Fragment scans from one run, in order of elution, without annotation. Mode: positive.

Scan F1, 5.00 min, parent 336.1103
1) 130.975=11
2) 148.988=5
3) 256.248=5
4) 336.111=100

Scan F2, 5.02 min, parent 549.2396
1) 419.169=30
2) 420.173=9
3) 437.183=13
4) 457.187=35
5) 475.200=100
6) 476.205=50
7) 477.198=16
8) 493.212=22
9) 494.209=9
10) 547.216=11

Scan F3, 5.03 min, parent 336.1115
1) 130.975=16
2) 282.009=5
3) 308.078=18
4) 336.110=100

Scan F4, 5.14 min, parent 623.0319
1) 331.943=13
2) 393.963=24
3) 413.970=18
4) 415.966=15
5) 455.983=20
6) 475.989=24
7) 477.985=38
8) 540.004=100
9) 558.015=32
10) 623.032=83

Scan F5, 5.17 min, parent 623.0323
1) 331.943=15
2) 393.963=26
3) 413.970=17
4) 415.966=15
5) 455.983=19
6) 475.989=23
7) 477.985=39
8) 540.004=100
9) 558.015=33
10) 623.032=82

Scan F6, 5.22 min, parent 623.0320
1) 331.944=13
2) 393.962=25
3) 413.971=15
4) 415.967=14
5) 455.982=21
6) 475.990=25
7) 477.986=38
8) 540.003=100
9) 558.015=31
10) 623.032=84

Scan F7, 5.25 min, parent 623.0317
1) 331.944=16
2) 393.963=25
3) 413.971=18
4) 415.966=15
5) 455.982=22
6) 475.990=27
7) 477.985=42
8) 540.004=100
9) 558.016=35
10) 623.032=78

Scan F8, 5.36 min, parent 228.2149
1) 74.025=7
2) 88.043=15
3) 102.060=8
4) 107.030=6
5) 116.077=11
6) 144.112=5
7) 228.213=100

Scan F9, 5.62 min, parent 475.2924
1) 147.092=3
2) 251.031=100
3) 252.036=12
4) 269.042=3
5) 307.098=88
6) 308.099=17
7) 363.163=72
8) 364.165=16
9) 419.229=5
10) 473.345=3

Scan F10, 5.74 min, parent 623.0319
1) 331.944=14
2) 393.963=25
3) 413.970=16
4) 415.965=14
5) 455.983=22
6) 475.991=22
7) 477.985=36
8) 540.004=100
9) 558.015=34
10) 623.032=81

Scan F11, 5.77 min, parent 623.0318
1) 331.943=15
2) 393.963=25
3) 413.970=17
4) 415.967=15
5) 455.983=22
6) 475.989=26
7) 477.985=40
8) 540.004=100
9) 558.016=31
10) 623.032=90

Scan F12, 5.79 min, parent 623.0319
1) 331.944=13
2) 393.963=25
3) 413.971=17
4) 415.966=15
5) 455.982=21
6) 475.990=25
7) 477.986=41
8) 540.003=100
9) 558.014=31
10) 623.032=78

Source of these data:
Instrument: impact HD
Preparation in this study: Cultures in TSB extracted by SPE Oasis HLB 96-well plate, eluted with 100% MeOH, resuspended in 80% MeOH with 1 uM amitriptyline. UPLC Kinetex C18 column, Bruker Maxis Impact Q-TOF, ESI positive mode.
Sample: run type: pooled QC
Title: Human Skin Microbiome Isolates
